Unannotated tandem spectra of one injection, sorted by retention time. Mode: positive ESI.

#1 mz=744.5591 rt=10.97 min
184.074 100
742.572 18
744.563 17
185.076 6
741.437 5
124.999 4
86.095 3

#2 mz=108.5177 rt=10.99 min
98.015 100
88.005 83
97.009 71
106.013 36
96.015 19
89.063 16
93.949 11

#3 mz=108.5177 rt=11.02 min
98.014 100
97.012 98
107.016 28
106.017 27
89.000 19
80.943 18
105.015 16

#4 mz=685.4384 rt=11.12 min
685.435 100
184.073 46
137.008 21
252.161 19
611.561 18
243.019 17
223.096 15
270.036 13
372.098 13
172.024 12
453.898 12
413.166 12
447.005 12
304.924 11
123.081 11
358.045 11
123.041 11
240.094 11
535.078 11
545.453 11
577.331 11
578.340 11
246.879 10
351.131 10
130.998 10
212.879 10
335.066 10
452.189 10

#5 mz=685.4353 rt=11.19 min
685.443 100
184.073 71
121.103 18
226.056 16
158.989 12
501.656 12
285.066 11
531.022 11
599.966 11
268.999 10
343.144 10
496.279 10
124.997 10
170.993 9
204.896 9
475.969 9
545.255 9
122.012 9
243.933 9
645.600 9
245.962 9
285.014 9
327.067 9
433.516 9
460.255 9
243.225 8
301.055 8
427.179 8

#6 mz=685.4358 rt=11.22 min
685.439 100
184.070 25
327.125 12
266.184 10
432.774 10
265.175 10
553.343 8
180.980 7
659.807 7
187.019 7
324.940 7
402.743 7
326.984 6
497.438 6
533.098 6
137.013 6
182.997 6
644.195 6
380.081 6
91.057 6
121.012 6
191.072 6
392.760 6
434.729 6
627.113 6
299.022 6
526.120 6
369.158 5

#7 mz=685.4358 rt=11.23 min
685.442 100
184.073 12
299.140 11
643.190 10
137.099 9
191.008 9
495.229 9
353.291 8
143.079 8
497.581 8
599.943 8
171.009 7
271.817 7
311.142 7
642.012 7
290.124 7
413.052 7
213.975 7
333.081 7
186.080 6
197.059 6
224.113 6
435.859 6
542.995 6
598.939 6
296.073 6
496.264 6
683.615 6

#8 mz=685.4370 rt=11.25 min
685.440 100
353.287 19
184.074 18
641.194 18
123.043 14
644.590 10
307.144 10
300.135 9
171.020 9
355.277 9
536.144 9
317.052 8
566.618 8
202.928 8
268.788 8
295.165 8
290.994 8
128.057 8
501.255 8
117.955 7
595.714 7
258.796 7
659.372 7
369.326 7
642.608 7
679.173 7
206.900 7
356.895 7

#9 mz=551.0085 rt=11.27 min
536.995 100
527.989 43
538.003 35
528.995 34
184.073 20
299.925 19
119.955 19
471.984 19
502.651 17
247.934 16
513.856 16
117.966 14
537.498 14
539.008 14
265.135 13
280.130 12
538.508 12
135.965 12
319.892 11
401.305 11
510.413 11
510.974 11
216.954 10
275.800 10
393.156 10
480.984 10
492.745 10
530.978 10

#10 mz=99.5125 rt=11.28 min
97.010 100
88.004 49
89.002 21
79.001 13
98.007 13

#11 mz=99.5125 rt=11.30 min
97.009 100
88.004 47
98.008 32
89.001 9
78.998 8
83.997 5

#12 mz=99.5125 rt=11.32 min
97.010 100
88.005 41
78.999 10
98.007 8
89.002 8
83.997 7
79.997 5

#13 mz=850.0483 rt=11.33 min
808.002 100
184.073 58
809.011 13
319.931 11
850.044 9
185.079 6
248.918 6
236.954 5
336.340 5
502.322 5
675.993 5
79.056 5
245.939 5
175.990 5
543.969 5
237.946 5
619.636 4
166.061 4
189.120 4
267.020 4
672.460 4
732.694 4
432.942 4
667.871 4
694.006 4
507.300 4
506.366 3
167.013 3

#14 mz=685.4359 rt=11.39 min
685.437 100
184.076 4
250.970 3
155.982 3
169.086 3
541.306 3
359.030 2
408.796 2
533.167 2
628.225 2
534.161 2
190.003 2
371.111 2
669.765 2
365.150 2
227.109 2
504.180 2
286.017 2
264.273 2
431.016 2
467.142 2
325.123 2
501.239 2
683.344 2
226.877 2
239.242 2
240.094 2
313.854 2

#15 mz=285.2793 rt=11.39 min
285.281 100
261.891 82
85.101 57
215.891 52
115.964 45
279.906 41
243.881 39
240.881 37
262.892 35
230.871 30
233.894 25
195.171 23
235.895 22
89.061 17
192.877 15
263.907 14
116.973 14
126.967 13
256.886 13
244.090 13
104.057 12
227.210 12
238.875 12
244.884 12
199.166 12
281.906 12
263.878 12
94.077 11

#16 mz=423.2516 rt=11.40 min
395.231 100
377.220 60
359.208 45
189.008 36
361.205 34
341.196 29
379.216 28
184.074 26
396.236 25
360.209 24
400.233 23
153.022 15
199.001 15
397.230 15
195.069 15
155.035 14
181.023 14
156.978 14
173.010 13
190.008 12
233.073 12
200.994 11
402.229 11
86.093 11
186.980 11
160.971 10
174.988 10
171.003 10

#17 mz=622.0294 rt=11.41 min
622.031 100
540.010 12
618.478 12
331.957 8
269.935 7
393.973 5
246.927 5
309.961 5
289.946 5
558.014 5
619.494 5
274.930 4
225.931 4
207.981 4
212.908 4
311.115 3
243.944 3
247.936 3
478.002 3
140.994 3
475.992 3
466.967 3
197.080 3
482.247 3
269.969 2
430.208 2
518.845 2
246.901 2

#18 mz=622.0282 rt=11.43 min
622.030 100
540.005 14
184.070 6
267.944 5
541.003 5
229.929 5
290.927 5
618.467 4
248.923 4
331.952 4
477.984 4
269.942 4
226.913 3
243.946 3
413.979 3
351.960 3
157.014 3
415.981 3
225.930 3
170.964 3
191.957 3
167.963 3
212.913 3
391.978 3
476.972 2
310.014 2
227.922 2
329.962 2

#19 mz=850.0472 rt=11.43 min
808.001 100
184.072 50
675.979 11
319.934 10
846.657 9
809.014 9
227.927 9
185.076 6
234.964 5
191.010 5
236.960 5
256.967 5
695.994 5
524.232 4
86.097 4
359.944 4
464.316 4
154.996 4
98.107 4
765.276 4
657.528 4
807.879 4
254.972 3
116.029 3
268.001 3
317.942 3
340.935 3
452.930 3

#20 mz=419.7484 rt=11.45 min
184.075 100
86.097 85
163.015 71
361.163 58
191.036 35
225.038 34
213.028 33
358.170 31
223.028 28
124.999 27
189.005 26
193.051 24
263.057 24
142.978 24
165.022 23
337.167 23
181.026 22
363.166 21
140.985 20
203.028 20
154.963 19
215.027 19
218.997 19
81.072 18
172.990 16
191.007 16
253.041 16
211.033 16

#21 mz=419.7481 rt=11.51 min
184.072 100
185.010 37
361.168 34
163.016 34
223.025 30
229.038 29
181.025 22
86.096 21
124.999 20
170.995 20
158.994 19
337.163 19
225.041 17
122.978 16
197.040 14
263.059 14
240.096 14
363.164 14
140.985 14
167.012 14
83.088 13
215.016 13
109.103 13
403.246 13
154.961 12
168.982 12
185.077 12
359.174 12

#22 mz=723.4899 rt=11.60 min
663.448 100
685.434 95
184.074 89
495.274 59
664.450 53
439.201 52
383.139 40
686.444 40
607.393 36
496.270 30
551.329 29
327.082 27
687.446 18
440.203 18
665.458 16
608.395 15
251.042 14
185.075 14
720.586 13
337.277 11
721.603 11
553.324 9
86.098 7
328.079 7
384.144 7
441.204 6
552.343 6
702.587 6

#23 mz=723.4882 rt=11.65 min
685.434 100
663.453 100
184.074 75
495.267 68
664.455 52
551.329 51
686.439 43
383.143 42
439.203 40
327.076 39
720.585 22
552.334 21
496.267 21
607.391 16
721.600 15
337.281 9
328.080 9
251.046 8
665.463 8
384.144 7
608.385 7
663.360 6
703.437 6
186.081 6
497.275 6
185.081 6
239.079 6
440.204 5

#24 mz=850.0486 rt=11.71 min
808.001 100
184.075 43
809.012 14
577.527 10
319.936 10
245.934 8
248.917 8
86.095 7
850.052 6
663.472 5
599.510 5
117.070 5
830.956 5
166.954 5
457.862 5
758.596 5
339.952 4
479.316 4
563.963 4
578.280 4
846.634 4
391.887 4
622.505 4
676.986 4
152.008 4
236.969 4
104.108 4
551.336 4

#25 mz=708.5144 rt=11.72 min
184.074 100
663.452 28
551.327 26
706.542 26
383.144 24
495.271 23
664.463 23
327.078 16
708.518 15
439.204 14
496.268 14
185.079 10
251.045 10
608.399 9
607.398 7
552.341 7
186.079 6
705.614 6
166.060 5
705.570 5
495.224 4
440.220 4
251.151 4
384.144 4
705.471 4
237.217 4
519.364 4
663.396 4

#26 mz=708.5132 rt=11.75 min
184.073 100
439.205 34
495.267 28
383.141 28
663.452 23
706.545 17
607.385 17
551.331 13
664.457 13
251.047 10
327.083 9
496.267 8
86.094 8
553.340 8
708.521 7
608.407 6
706.391 5
552.336 4
185.077 4
274.270 4
440.197 4
496.320 4
163.070 3
167.063 3
427.214 3
639.514 3
703.568 3
705.585 3

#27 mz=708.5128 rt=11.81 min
184.073 100
663.458 51
495.265 45
383.140 35
551.323 34
664.462 29
439.198 21
327.079 19
552.333 19
708.514 18
706.546 16
496.269 14
185.077 14
607.388 11
579.982 7
384.146 6
665.450 6
440.210 6
251.042 5
551.234 5
564.529 5
641.065 4
168.996 4
609.395 4
608.400 4
705.595 4
171.100 4
307.104 4

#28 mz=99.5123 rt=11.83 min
88.004 100
97.011 81
98.006 32
94.000 6
78.998 5
93.001 4

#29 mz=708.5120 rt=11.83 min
184.074 100
663.454 46
495.267 38
383.137 29
439.203 27
327.076 27
551.327 26
706.550 21
496.274 15
664.444 11
440.212 11
552.342 10
607.392 9
608.385 8
328.080 8
664.074 7
705.587 7
86.098 6
384.143 6
665.469 6
706.463 6
124.999 5
251.045 5
663.163 5
153.096 4
702.889 4
660.049 4
244.029 4

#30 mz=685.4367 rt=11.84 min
685.437 100
184.074 1
285.014 1
497.275 1
355.077 1
225.044 1
384.151 1
209.078 1
576.551 1
299.067 1
644.011 1
383.145 1
124.084 1
359.026 1
335.310 1
357.043 1
398.202 1
552.324 1
262.258 1
322.218 1
666.483 1
99.046 1
171.013 1
241.073 1

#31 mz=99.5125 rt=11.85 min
97.010 100
88.005 73
98.008 47
89.003 14
78.999 14
79.998 5
89.998 4
96.985 4

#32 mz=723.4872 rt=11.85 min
663.453 100
685.438 91
495.269 81
664.461 69
439.202 63
184.073 61
383.143 47
327.077 44
551.331 44
607.392 34
686.445 33
496.269 20
608.394 20
552.332 17
251.047 17
720.591 11
328.083 10
384.145 10
440.209 9
721.600 9
665.461 8
687.454 7
497.278 6
185.079 5
609.397 5
337.278 5
498.280 4
721.450 3

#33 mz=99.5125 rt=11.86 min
88.004 100
97.010 68
79.000 23
98.006 20
90.005 6
79.996 5
89.001 4
97.952 3

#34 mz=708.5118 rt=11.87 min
184.073 100
663.457 66
551.329 54
495.267 46
327.077 37
607.382 35
439.205 31
708.515 31
383.136 27
706.539 22
664.458 19
496.274 17
608.393 12
328.076 10
185.077 9
440.202 8
125.000 8
307.110 7
553.344 6
384.146 5
387.203 5
705.574 5
249.031 5
580.986 5
252.065 5
552.316 5
608.893 5
665.455 5

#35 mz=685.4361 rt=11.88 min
685.437 100
429.094 1
184.073 1
683.387 1
234.971 1
672.372 1
101.065 1
228.139 1

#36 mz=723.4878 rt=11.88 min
663.454 100
495.266 79
685.436 77
664.460 59
551.329 50
439.203 42
327.080 41
184.073 39
686.442 37
383.142 31
607.393 30
496.267 28
665.463 17
552.332 15
720.594 15
608.393 11
251.047 10
440.213 10
384.147 9
721.596 7
328.080 6
609.397 6
124.997 5
553.337 4
687.437 4
720.544 4
497.273 3
666.467 3

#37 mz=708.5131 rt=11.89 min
184.073 100
663.458 96
664.461 62
495.264 59
551.334 48
439.201 41
607.387 35
383.140 26
708.519 24
327.081 20
706.539 19
496.265 19
552.330 19
328.082 16
608.396 13
440.205 12
551.260 9
663.384 8
553.342 8
343.949 8
125.003 7
291.125 7
384.144 7
665.470 7
706.424 6
229.031 6
251.042 6
385.192 5

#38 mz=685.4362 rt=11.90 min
685.436 100
184.073 2
384.144 1
111.079 1
240.070 1
648.404 1
144.017 1
371.090 1
390.675 1
97.064 1
626.342 1
682.381 1
98.067 1
638.896 1

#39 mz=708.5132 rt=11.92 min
184.074 100
663.456 62
495.268 46
708.504 45
551.327 43
439.203 34
664.461 32
440.208 32
383.139 30
327.076 28
607.391 20
124.999 14
496.266 13
608.396 12
185.075 11
328.082 11
665.457 10
384.151 7
552.345 7
307.103 7
108.093 6
661.975 6
497.272 6
706.590 5
345.147 5
195.092 5
443.231 5
622.036 5

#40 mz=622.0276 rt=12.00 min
622.031 100
619.487 18
558.016 10
339.255 8
212.913 7
287.952 7
269.933 5
245.941 5
620.510 5
477.985 4
186.962 4
270.936 4
254.928 3
476.005 3
540.019 3
354.944 3
619.415 3
311.947 3
517.042 3
127.073 3
393.972 3
413.977 3
247.927 3
456.001 3
246.071 2
294.187 2
414.957 2
123.042 2

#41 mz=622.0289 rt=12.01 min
622.030 100
619.483 20
540.002 11
339.249 11
620.484 10
413.973 7
476.005 6
290.928 6
477.980 5
267.944 5
478.015 5
619.406 4
455.985 4
287.949 4
349.968 4
539.930 3
351.966 3
285.950 3
247.932 3
329.959 3
246.929 3
248.926 3
307.952 3
372.954 3
164.961 3
204.966 3
270.942 3
214.933 3

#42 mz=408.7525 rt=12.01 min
184.073 100
337.167 48
86.096 39
189.004 29
357.203 22
157.017 22
125.001 21
153.024 18
163.008 18
116.985 17
170.997 17
203.022 16
185.078 16
339.162 16
262.244 14
130.998 14
95.084 12
142.980 12
165.017 12
398.764 12
183.029 11
165.086 11
191.010 11
258.005 11
204.023 11
217.036 11
361.177 11
166.996 10

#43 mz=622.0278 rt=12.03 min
622.026 100
619.492 16
413.975 12
540.021 11
339.251 11
269.939 7
620.498 7
212.916 7
245.940 7
477.985 7
185.952 6
329.956 6
246.924 5
307.122 5
225.934 5
232.925 5
337.121 5
266.840 5
496.493 4
215.001 4
184.072 4
248.935 4
458.323 4
245.989 4
247.901 4
310.000 4
188.984 4
309.961 4

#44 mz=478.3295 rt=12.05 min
478.337 100
86.100 26
374.142 25
237.113 23
182.025 21
203.992 20
307.112 20
302.115 19
143.083 19
159.006 19
113.060 18
343.166 18
300.858 17
439.014 17
282.840 17
301.148 16
365.135 16
429.797 16
125.002 16
330.107 16
359.166 16
135.042 15
153.005 15
226.049 15
265.256 15
430.035 15
175.995 13
268.104 13

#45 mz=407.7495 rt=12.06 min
184.074 100
337.168 49
86.096 40
189.006 33
339.164 26
203.019 19
334.172 18
262.257 17
170.997 12
225.044 12
181.051 11
163.015 10
124.999 10
128.985 10
140.982 9
198.997 9
264.270 9
177.000 8
185.073 8
153.022 8
167.039 8
174.991 8
185.013 8
191.005 7
229.040 7
335.155 7
167.016 7
176.987 7

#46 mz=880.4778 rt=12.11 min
305.981 100
184.074 75
880.482 48
306.980 27
878.689 10
878.513 10
217.105 9
625.536 8
303.985 7
102.091 7
293.981 6
576.524 6
876.660 6
104.108 6
197.130 5
565.240 5
479.363 5
735.460 5
163.014 5
246.909 5
265.992 5
282.003 5
611.448 5
95.082 5
578.527 5
322.017 5
506.355 5
759.610 5

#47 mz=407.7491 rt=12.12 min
337.170 100
184.073 94
86.097 53
163.015 42
125.000 34
338.168 27
262.254 26
189.007 23
339.164 23
181.027 20
203.020 19
335.161 19
174.991 17
334.171 17
176.985 16
349.189 16
225.043 15
184.984 13
258.002 12
199.004 12
407.751 12
341.165 11
199.028 11
229.045 11
136.998 11
239.057 11
185.010 10
171.003 10

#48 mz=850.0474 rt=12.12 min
184.074 100
808.010 73
575.503 27
809.019 25
502.336 22
850.040 22
275.970 16
163.016 14
227.921 14
675.981 14
808.940 12
504.348 12
758.579 11
86.096 10
786.514 10
246.924 10
807.925 10
260.012 9
845.483 9
406.841 9
191.093 9
846.623 9
194.118 8
264.006 8
337.962 8
603.545 8
290.132 8
189.114 8

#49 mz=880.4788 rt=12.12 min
305.982 100
880.480 75
184.074 60
306.979 18
104.104 17
284.001 16
217.107 13
146.982 13
125.001 12
303.986 11
504.348 11
204.899 10
337.196 10
282.009 10
575.518 10
86.094 9
263.237 9
214.140 8
505.357 8
315.014 8
750.908 7
169.968 7
285.003 7
811.616 7
577.526 7
108.037 7
266.964 6
562.543 6

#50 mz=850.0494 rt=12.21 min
184.072 100
807.996 83
850.056 16
809.009 14
185.076 14
847.641 14
502.338 13
504.344 11
236.957 11
675.991 10
478.332 10
283.264 9
339.009 9
846.654 9
125.002 9
452.924 8
245.939 8
299.925 7
575.510 7
483.924 7
271.151 7
451.861 7
543.956 7
578.530 7
86.096 6
268.009 6
759.577 6
295.972 6

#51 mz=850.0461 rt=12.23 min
808.004 100
184.074 85
850.040 33
809.001 31
502.329 31
575.501 17
124.999 17
319.942 16
675.995 15
236.958 15
846.618 14
275.964 13
478.323 13
603.522 13
807.912 12
247.932 11
248.914 11
605.548 11
759.561 11
577.527 10
832.606 10
293.978 10
847.641 10
299.070 9
328.820 9
227.923 9
413.201 9
560.290 9

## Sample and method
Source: Homo sapiens
Acquired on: maXis 4G
Study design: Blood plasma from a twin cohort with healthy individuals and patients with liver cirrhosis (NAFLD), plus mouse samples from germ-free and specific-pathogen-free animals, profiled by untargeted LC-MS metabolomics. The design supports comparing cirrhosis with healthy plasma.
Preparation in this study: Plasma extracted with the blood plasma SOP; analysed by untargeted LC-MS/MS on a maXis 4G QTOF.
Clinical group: healthy
Material: blood plasma
Study: Nobel twin study blood plasma
